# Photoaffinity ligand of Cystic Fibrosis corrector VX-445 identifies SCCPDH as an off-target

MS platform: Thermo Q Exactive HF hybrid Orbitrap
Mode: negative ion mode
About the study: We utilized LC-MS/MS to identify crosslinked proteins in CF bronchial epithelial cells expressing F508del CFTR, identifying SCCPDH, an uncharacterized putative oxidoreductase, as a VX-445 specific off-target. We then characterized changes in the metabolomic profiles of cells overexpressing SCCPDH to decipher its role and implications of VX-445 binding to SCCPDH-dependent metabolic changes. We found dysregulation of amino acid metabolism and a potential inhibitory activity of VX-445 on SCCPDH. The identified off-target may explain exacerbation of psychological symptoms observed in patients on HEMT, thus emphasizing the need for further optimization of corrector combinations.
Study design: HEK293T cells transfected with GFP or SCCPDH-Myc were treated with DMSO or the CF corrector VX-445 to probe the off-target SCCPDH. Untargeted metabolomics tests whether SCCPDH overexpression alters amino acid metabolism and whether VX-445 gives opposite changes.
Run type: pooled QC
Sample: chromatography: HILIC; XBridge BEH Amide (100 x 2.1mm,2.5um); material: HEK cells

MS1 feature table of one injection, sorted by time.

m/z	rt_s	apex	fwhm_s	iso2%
132.867	1238	1.8e5	2	-
107.025	1239	5.6e4	9	-
91.030	1239	3.4e4	25	-
89.024	1240	1.0e5	2	-
96.970	1240	2.0e5	1	-
134.046	1241	3.6e4	4	-
78.959	1241	7.4e4	12	-
96.970	1241	2.1e5	7	-
107.025	1246	5.4e4	6	-
106.041	1246	1.3e5	1	-
89.024	1247	1.1e5	5	-
90.010	1248	5.9e4	20	-
104.025	1248	4.2e4	7	-
107.025	1248	5.3e4	1	-
96.970	1250	2.0e5	1	-
132.867	1250	1.9e5	7	-
89.024	1250	1.1e5	1	-
132.867	1251	1.9e5	2	-
96.970	1252	2.0e5	2	-
78.959	1252	7.0e4	5	-
91.030	1252	3.1e4	5	-
96.970	1254	2.0e5	2	-
89.024	1254	1.0e5	3	-
96.970	1255	2.0e5	5	-
132.867	1255	2.0e5	3	-
89.024	1255	1.1e5	1	-
78.959	1255	7.3e4	24	-
107.025	1256	5.4e4	8	-
104.025	1256	4.5e4	27	-
109.040	1256	4.3e4	36	-
134.047	1257	3.8e4	39	-
89.024	1257	1.1e5	3	-
106.041	1259	6.6e4	3	-
89.024	1260	1.1e5	2	-
132.867	1260	1.9e5	9	-
96.970	1262	2.0e5	2	-
89.024	1263	1.1e5	2	-
89.024	1264	1.1e5	4	-
96.970	1264	2.0e5	4	-
107.025	1265	5.7e4	12	-
132.867	1267	1.9e5	2	-
89.024	1270	1.0e5	4	-
96.970	1270	2.0e5	4	-
89.024	1272	1.1e5	1	-
90.010	1272	5.4e4	25	-
96.970	1273	2.0e5	2	-
96.970	1274	2.0e5	1	-
132.867	1274	1.9e5	11	-
107.025	1274	5.6e4	8	-
106.041	1275	5.8e4	1	-
96.970	1276	1.9e5	2	-
89.024	1278	1.1e5	7	-
107.025	1278	5.5e4	2	-
91.030	1278	3.4e4	31	-
96.970	1279	2.0e5	3	-
107.025	1281	5.5e4	20	-
78.959	1282	6.8e4	15	-
104.025	1283	4.0e4	3	-
96.970	1285	2.0e5	5	-
89.024	1285	1.0e5	2	-
132.867	1285	1.9e5	3	-
90.010	1285	5.1e4	14	-
106.041	1286	6.4e4	1	-
132.867	1287	1.8e5	4	-
89.024	1287	1.0e5	2	-
134.047	1288	3.4e4	8	-
96.970	1289	2.0e5	6	-
106.041	1290	9.3e4	2	-
132.867	1291	1.9e5	3	-
89.024	1291	1.1e5	5	30
90.010	1291	5.5e4	23	-
104.025	1291	4.4e4	38	-
96.970	1294	1.9e5	2	-
132.867	1295	1.8e5	4	-
89.024	1296	1.1e5	4	-
96.970	1297	1.9e5	2	-
96.970	1299	1.8e5	1	-
89.024	1299	1.1e5	2	-
78.959	1299	7.0e4	236	-
132.867	1299	1.9e5	5	-
96.970	1300	1.9e5	3	-
89.024	1301	1.0e5	2	-
107.025	1301	5.3e4	9	-
96.970	1302	1.9e5	2	-
96.970	1304	1.9e5	9	-
132.867	1304	1.9e5	3	-
132.867	1305	1.8e5	1	-
132.867	1309	1.8e5	3	-
89.024	1309	1.1e5	5	-
132.867	1310	1.9e5	13	-
89.024	1312	1.0e5	5	-
90.010	1314	4.8e4	18	-
96.970	1314	1.8e5	3	-
164.956	1315	4.2e4	890	-
107.025	1316	5.5e4	12	-
89.024	1317	1.0e5	3	-
89.024	1320	1.0e5	4	-
96.970	1322	1.9e5	8	-
89.024	1322	1.0e5	0	-
132.867	1323	1.8e5	1	-
89.024	1324	1.0e5	6	-
132.867	1327	1.9e5	10	-
107.025	1329	5.2e4	8	-
89.024	1329	9.7e4	2	-
89.024	1331	1.0e5	3	-
107.025	1331	5.3e4	210	-
90.010	1333	4.7e4	6	-
132.867	1334	1.8e5	3	-
96.970	1336	1.8e5	12	-
132.867	1337	1.8e5	2	-
89.024	1339	1.0e5	10	-
132.867	1340	2.0e5	5	-
104.025	1342	4.0e4	232	-
90.010	1343	5.4e4	224	-
96.970	1344	1.9e5	12	-
132.867	1344	1.7e5	1	-
89.024	1345	9.9e4	2	-
132.867	1347	1.9e5	7	-
89.024	1347	1.1e5	3	-
96.970	1353	1.7e5	8	-
89.024	1353	1.0e5	8	-
132.867	1356	1.8e5	6	-
106.041	1356	8.6e4	2	-
132.867	1358	1.8e5	2	-
96.970	1361	1.7e5	9	-
106.041	1364	1.1e5	1	-
89.024	1366	1.0e5	9	-
132.867	1367	1.9e5	10	-
96.970	1369	1.6e5	1	-
89.024	1371	1.0e5	2	-
106.041	1373	1.6e5	1	-
89.024	1374	9.7e4	3	-
96.970	1375	1.8e5	8	-
89.024	1379	1.0e5	2	-
96.970	1379	1.7e5	4	-
89.024	1381	1.0e5	5	-
96.970	1382	1.6e5	1	-
106.041	1384	1.1e5	1	-
89.024	1387	9.6e4	1	-
96.970	1388	1.6e5	6	-
132.867	1389	1.8e5	9	-
89.024	1389	1.0e5	5	-
91.030	1391	3.0e4	234	-
106.041	1391	1.1e5	1	-
89.024	1395	1.0e5	3	-
132.867	1396	1.9e5	22	-
106.041	1398	1.6e5	1	-
109.040	1398	4.6e4	300	-
83.025	1398	3.8e4	22	-
96.970	1403	1.6e5	5	-
106.041	1404	1.2e5	1	-
89.024	1404	1.0e5	5	-
89.024	1411	1.0e5	6	-
106.041	1414	8.7e4	1	-
96.970	1415	1.6e5	12	-
89.024	1415	9.8e4	5	-
89.024	1418	9.9e4	6	-
132.867	1418	1.8e5	3	-
132.867	1420	1.8e5	6	-
96.970	1420	1.5e5	10	-
106.041	1423	1.1e5	2	-
89.024	1424	9.5e4	3	-
89.024	1426	9.9e4	2	-
89.024	1430	9.6e4	5	-
132.867	1433	1.9e5	41	-
89.024	1434	9.5e4	5	-
96.970	1434	1.4e5	6	-
106.041	1435	9.7e4	1	-
106.041	1437	9.8e4	1	-
89.024	1437	9.9e4	5	-
96.970	1440	1.5e5	6	-
89.024	1449	1.0e5	11	-
89.024	1454	9.7e4	9	-
96.970	1454	1.4e5	14	-
106.041	1456	8.2e4	2	-
96.970	1459	1.4e5	4	-
106.040	1461	1.0e5	1	-
89.024	1463	9.6e4	12	-
96.970	1463	1.3e5	1	-
96.970	1466	1.3e5	1	-
106.040	1466	1.0e5	2	-
96.970	1467	1.3e5	6	-
106.040	1471	1.4e5	1	-
106.041	1475	1.6e5	1	-
89.024	1475	9.6e4	5	-
96.970	1478	1.3e5	7	-
96.970	1479	1.3e5	3	-
96.970	1483	1.3e5	18	-
106.041	1483	1.2e5	1	-
89.024	1485	9.8e4	8	-
89.024	1487	9.4e4	1	-
89.024	1494	9.6e4	19	-
106.041	1495	1.2e5	1	-
96.970	1502	1.2e5	11	-
132.867	1507	1.7e5	16	-
89.024	1509	9.7e4	27	-
106.041	1510	1.3e5	1	-
106.041	1513	1.5e5	1	-
132.867	1515	1.7e5	81	-
106.041	1515	1.1e5	1	-
